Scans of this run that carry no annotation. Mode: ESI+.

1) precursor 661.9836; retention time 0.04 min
412.882:7
504.006:6
551.320:5
564.198:10
578.709:6
605.370:6
607.398:4
617.955:6
618.881:5
630.925:7
639.201:4
640.162:7
640.937:4
659.987:100

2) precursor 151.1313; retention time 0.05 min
107.074:10
112.956:9
120.079:40
121.907:8
129.018:8
132.003:25
134.096:62
135.103:100
136.105:23
136.125:6
145.061:6
149.057:9
149.121:8
151.130:34

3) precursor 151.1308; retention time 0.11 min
103.054:3
110.011:3
120.083:12
121.083:4
132.003:6
132.079:4
133.907:3
134.096:45
135.103:100
136.108:16
151.129:30

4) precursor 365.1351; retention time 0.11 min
101.961:11
187.149:10
188.912:13
258.810:11
277.826:10
291.950:14
294.957:11
305.871:11
325.871:12
337.940:10
340.223:11
341.240:12
363.227:12
365.134:100

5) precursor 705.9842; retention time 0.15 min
228.905:8
284.973:8
297.887:9
332.943:7
496.962:11
518.000:7
519.978:8
564.429:9
586.996:10
602.023:9
619.955:9
644.007:100
645.018:15
684.594:9

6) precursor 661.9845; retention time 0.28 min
174.894:4
180.906:5
196.878:9
203.052:5
212.853:5
219.026:12
300.853:4
412.746:5
478.716:4
496.745:5
572.658:5
586.755:5
659.982:100
661.989:12

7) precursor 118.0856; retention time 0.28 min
116.070:11
118.085:100

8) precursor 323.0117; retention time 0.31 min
116.074:13
124.934:18
132.012:12
136.932:15
142.947:100
155.079:15
177.063:12
188.912:11
194.200:11
203.050:12
223.002:11
226.994:14
242.987:11
267.875:19

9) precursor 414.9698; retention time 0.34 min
120.965:48
136.930:100
154.941:22
189.980:22
218.942:45
220.912:28
222.014:26
226.962:31
234.908:70
252.918:53
270.931:35
316.998:32
324.938:86
342.943:34

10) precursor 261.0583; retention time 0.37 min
98.983:24
142.049:7
145.049:11
150.126:9
164.927:9
196.925:9
204.968:8
214.041:8
229.031:61
237.028:16
256.938:8
258.946:8
259.042:11
261.057:100

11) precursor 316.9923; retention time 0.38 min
102.002:16
105.041:18
136.931:100
145.099:16
153.974:18
154.941:72
156.923:16
172.951:19
198.965:25
226.961:89
229.032:28
244.971:91
245.972:22
262.981:70

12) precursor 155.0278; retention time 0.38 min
96.018:14
97.017:14
100.992:27
110.975:100
118.923:23
118.998:14
119.017:22
122.986:15
128.023:29
128.984:72
136.928:18
142.029:15
146.996:43
149.009:14

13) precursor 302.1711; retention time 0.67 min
136.939:10
138.057:14
187.062:15
189.088:100
190.090:10
227.054:12
228.143:13
231.986:12
236.130:12
250.937:11
259.069:11
271.237:10
282.155:11
302.167:27

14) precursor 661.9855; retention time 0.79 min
181.920:9
199.132:12
203.061:8
290.873:8
325.274:10
458.384:9
469.387:11
498.845:8
500.219:8
540.827:8
540.878:8
542.982:10
659.981:100
661.985:9

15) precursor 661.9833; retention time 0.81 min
257.129:11
396.852:12
401.792:10
424.803:12
449.121:11
469.991:11
494.777:15
545.010:11
568.939:11
572.058:14
622.023:14
659.132:12
659.981:100
661.987:13

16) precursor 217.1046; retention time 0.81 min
126.986:10
130.985:11
131.085:10
136.932:17
154.938:11
158.050:12
171.965:17
174.986:17
184.096:11
185.004:12
187.029:10
188.024:11
193.004:12
217.104:100

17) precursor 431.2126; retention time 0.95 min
102.054:8
130.049:15
147.086:7
171.078:13
172.081:10
173.058:9
206.086:9
220.918:7
243.067:8
249.948:10
318.129:12
319.130:8
352.191:8
431.213:100

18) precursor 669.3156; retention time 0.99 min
172.056:18
220.956:17
245.135:19
283.075:18
316.982:16
337.095:18
366.134:17
413.986:18
414.200:16
468.482:17
507.201:16
513.545:17
622.032:100
623.024:22

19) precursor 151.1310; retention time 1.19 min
88.009:6
106.063:5
107.086:4
112.002:4
118.969:4
119.074:4
120.080:6
129.020:5
131.999:4
134.095:26
135.103:100
136.108:12
149.030:5
151.130:27

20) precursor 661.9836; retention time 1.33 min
234.080:12
272.846:12
360.206:10
373.983:11
402.019:13
407.806:11
421.136:10
488.406:10
528.005:10
572.777:10
579.848:11
640.987:11
659.423:10
659.981:100

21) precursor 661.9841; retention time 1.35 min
146.115:8
171.071:11
240.135:10
249.891:8
264.926:9
329.903:10
486.235:8
529.942:8
530.886:9
575.968:8
617.084:10
640.989:10
659.980:100
661.989:19

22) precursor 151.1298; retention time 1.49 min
94.064:4
107.086:3
108.075:5
117.067:4
119.011:9
122.098:6
132.001:6
134.094:19
134.943:7
135.103:100
136.104:18
151.130:32

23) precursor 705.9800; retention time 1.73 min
174.009:11
381.871:9
486.937:10
515.130:14
532.841:11
580.342:11
602.018:14
602.037:27
622.028:9
636.842:11
644.011:100
645.007:19
683.985:9
691.016:9

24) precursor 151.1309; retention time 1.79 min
107.073:5
108.084:6
110.981:5
120.079:8
122.100:6
123.099:5
128.015:6
132.001:8
134.095:33
134.994:5
135.103:100
136.107:10
142.016:6
151.130:38

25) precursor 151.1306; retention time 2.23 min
95.082:7
100.957:6
120.078:8
121.082:16
122.072:8
127.984:9
131.998:6
132.990:7
134.098:25
135.104:100
136.107:17
138.094:6
146.994:6
151.129:35

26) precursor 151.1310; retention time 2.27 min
88.013:5
107.000:10
110.004:14
110.975:18
118.995:10
119.074:7
128.988:10
132.000:16
134.096:51
135.102:100
136.109:8
136.934:9
138.938:13
151.131:41

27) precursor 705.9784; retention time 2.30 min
300.924:9
302.047:10
356.800:12
356.965:12
370.956:10
374.965:11
379.832:10
426.133:12
561.115:12
638.943:9
644.007:100
645.003:17
657.971:10
705.971:10

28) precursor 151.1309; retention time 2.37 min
94.062:7
105.067:6
107.074:7
115.000:7
115.051:7
118.008:7
119.078:6
120.082:8
122.059:6
132.001:14
134.096:21
135.104:100
136.109:8
151.129:20

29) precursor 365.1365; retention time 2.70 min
142.945:13
143.090:12
163.127:14
197.096:13
197.943:12
274.034:13
282.108:14
291.077:13
292.896:14
324.084:17
339.225:12
357.217:11
363.197:12
365.134:100

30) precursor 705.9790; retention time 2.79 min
328.228:12
340.018:12
444.851:14
460.816:14
482.906:18
499.330:14
582.010:13
601.682:13
602.022:14
622.045:15
644.010:100
645.004:32
664.026:16
704.324:13

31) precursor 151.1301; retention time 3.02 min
107.074:10
110.006:10
128.988:8
132.003:7
132.082:8
134.096:62
134.941:8
135.104:100
136.107:30
137.104:10
147.966:7
148.114:13
149.118:8
151.130:43

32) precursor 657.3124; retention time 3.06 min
173.094:60
218.087:59
398.196:67
401.246:54
471.122:55
479.061:74
485.507:57
538.253:61
566.222:55
590.250:61
599.775:59
611.727:64
652.232:61
657.315:100

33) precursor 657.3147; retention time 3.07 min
143.116:100
179.988:67
226.113:95
284.164:69
356.435:94
423.926:78
517.816:71
552.085:71
601.565:91
602.244:74
605.222:77
610.285:68
654.399:68
657.321:79

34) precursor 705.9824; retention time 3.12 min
171.071:17
260.119:30
379.925:13
454.256:12
516.417:15
577.119:14
602.019:12
644.009:100
645.014:19
695.746:12
703.325:20
703.791:12
704.286:12
705.973:15

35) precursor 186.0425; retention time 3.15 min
101.949:18
103.010:23
103.054:40
112.015:13
121.022:63
121.065:44
130.029:14
140.038:15
141.042:26
145.954:19
155.045:13
159.012:37
163.041:15
177.022:100

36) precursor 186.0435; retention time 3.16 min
101.951:22
103.011:16
103.052:70
105.071:17
116.957:26
121.023:38
130.028:29
131.033:18
141.040:17
153.091:15
157.041:17
159.011:46
163.064:17
177.019:100

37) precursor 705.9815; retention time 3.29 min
171.074:17
177.105:14
178.020:13
378.016:12
400.019:14
433.474:17
508.435:13
541.282:16
602.018:31
644.006:100
644.997:29
676.154:13
701.248:12
705.979:28

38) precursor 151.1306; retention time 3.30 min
93.057:9
106.064:8
108.086:6
110.971:6
112.006:7
119.017:8
120.081:22
122.098:7
124.015:7
132.003:14
134.096:28
135.104:100
136.108:12
151.129:28

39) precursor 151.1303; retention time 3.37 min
93.069:5
110.014:7
114.968:7
118.070:5
120.081:10
121.027:6
122.094:6
124.026:7
133.089:6
134.096:37
134.937:6
135.103:100
136.104:9
151.129:21

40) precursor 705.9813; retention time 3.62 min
189.082:11
379.918:13
411.908:12
434.390:12
509.400:14
535.215:13
553.027:14
582.031:13
584.473:11
603.760:11
644.012:100
644.681:13
645.010:16
646.006:18

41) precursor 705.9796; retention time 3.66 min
239.029:13
304.109:14
305.238:12
446.940:15
456.380:12
524.801:11
603.021:13
618.044:13
633.467:14
644.008:100
645.007:28
649.242:14
662.981:11
705.972:36

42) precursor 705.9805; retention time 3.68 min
255.994:13
376.099:12
427.425:16
466.912:13
488.886:12
507.901:11
542.686:12
556.712:14
567.839:12
602.049:12
642.828:12
644.013:100
645.016:25
705.981:27

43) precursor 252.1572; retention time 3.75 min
131.058:11
138.055:13
147.021:12
159.013:10
192.941:13
193.907:10
197.977:12
199.034:11
201.914:11
219.928:12
230.960:11
231.093:11
232.924:10
252.157:100

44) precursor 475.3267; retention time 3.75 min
105.037:10
158.943:9
194.939:8
247.125:10
260.080:9
287.020:9
320.975:9
329.947:8
336.873:9
355.156:8
400.190:10
453.061:10
468.168:8
475.323:100

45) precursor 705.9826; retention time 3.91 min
297.152:9
450.979:11
455.054:11
476.229:16
477.133:11
583.780:10
606.408:11
622.021:11
639.784:11
644.007:100
645.008:18
646.982:12
687.294:9
705.973:27

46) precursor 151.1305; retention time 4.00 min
57.991:4
108.077:4
110.975:4
119.072:5
120.082:12
122.094:4
125.982:5
132.003:10
134.096:16
135.103:100
136.110:4
137.114:4
149.057:4
151.131:25

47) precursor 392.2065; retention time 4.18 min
203.913:65
276.137:76
286.168:63
297.969:63
316.214:62
331.967:59
339.681:60
349.011:94
350.815:68
358.008:100
360.015:59
362.951:63
373.962:77
392.204:66

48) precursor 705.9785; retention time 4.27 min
258.148:14
313.143:11
325.379:10
414.957:12
456.206:10
456.435:14
525.019:13
529.814:12
580.251:11
581.997:20
602.009:10
615.356:11
644.008:100
645.003:14

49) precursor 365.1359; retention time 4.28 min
107.964:12
117.065:11
171.032:12
185.961:10
202.947:10
237.006:10
271.090:12
274.974:11
292.049:12
313.943:10
321.966:11
322.324:9
363.261:11
365.132:100

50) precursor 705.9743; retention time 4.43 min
142.042:10
345.212:15
400.895:18
439.211:10
458.189:13
500.007:11
517.993:11
564.941:11
590.686:18
602.036:13
644.009:100
644.161:10
645.016:30
646.006:21

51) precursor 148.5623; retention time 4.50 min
94.079:10
106.002:7
106.068:7
107.080:8
115.032:8
118.068:8
120.079:17
121.093:10
124.011:16
132.004:10
134.097:70
135.103:100
136.109:7
136.932:9

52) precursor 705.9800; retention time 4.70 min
184.075:13
265.013:15
272.958:15
323.078:15
431.057:15
467.901:18
516.925:13
522.482:18
522.969:15
525.955:15
582.977:14
644.007:100
645.000:24
705.983:24

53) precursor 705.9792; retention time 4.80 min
184.072:10
367.137:16
426.705:12
460.962:11
462.249:14
476.973:10
552.887:10
572.006:13
644.008:100
645.014:41
646.019:16
646.856:14
667.848:12
705.990:18

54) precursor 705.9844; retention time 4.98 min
184.075:11
270.956:14
442.240:12
496.063:11
511.982:11
544.668:11
544.830:12
562.848:11
574.041:13
594.286:14
639.201:14
644.006:100
645.008:15
705.982:19

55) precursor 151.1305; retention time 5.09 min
91.047:5
96.071:5
106.059:4
113.963:5
120.076:12
128.985:5
134.016:4
134.096:31
135.103:100
136.105:11
138.085:4
139.067:5
149.115:5
151.132:32

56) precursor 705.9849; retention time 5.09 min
130.999:15
135.001:14
176.071:16
184.069:12
361.984:13
446.902:17
506.915:13
534.552:14
542.042:15
602.007:15
644.009:100
645.018:28
654.868:16
705.988:21

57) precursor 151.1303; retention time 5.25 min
93.073:7
107.085:4
108.079:6
120.080:11
130.051:4
132.004:6
133.011:4
134.096:39
135.104:100
135.125:7
136.110:12
139.006:4
149.019:4
151.130:31

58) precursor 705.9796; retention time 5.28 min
134.999:8
136.074:12
181.020:8
184.078:11
477.973:10
488.917:9
601.990:8
614.033:9
631.891:11
644.007:100
645.014:22
645.142:9
646.015:9
705.989:14

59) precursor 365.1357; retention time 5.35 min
165.971:15
166.048:12
172.888:10
195.037:12
217.982:14
228.986:15
234.964:10
245.083:12
265.108:11
271.117:11
304.956:11
307.939:11
332.878:13
365.134:100

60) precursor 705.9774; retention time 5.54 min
155.033:12
304.970:12
479.196:13
502.386:18
525.293:15
552.157:13
617.386:12
644.010:100
645.009:35
645.499:15
659.440:13
660.529:15
685.017:13
705.983:26

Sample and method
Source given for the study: mixed oral bacterial isolates
Instrument: maXis
Material: biofilm extract
Study: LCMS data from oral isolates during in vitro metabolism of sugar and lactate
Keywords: oral bacteria
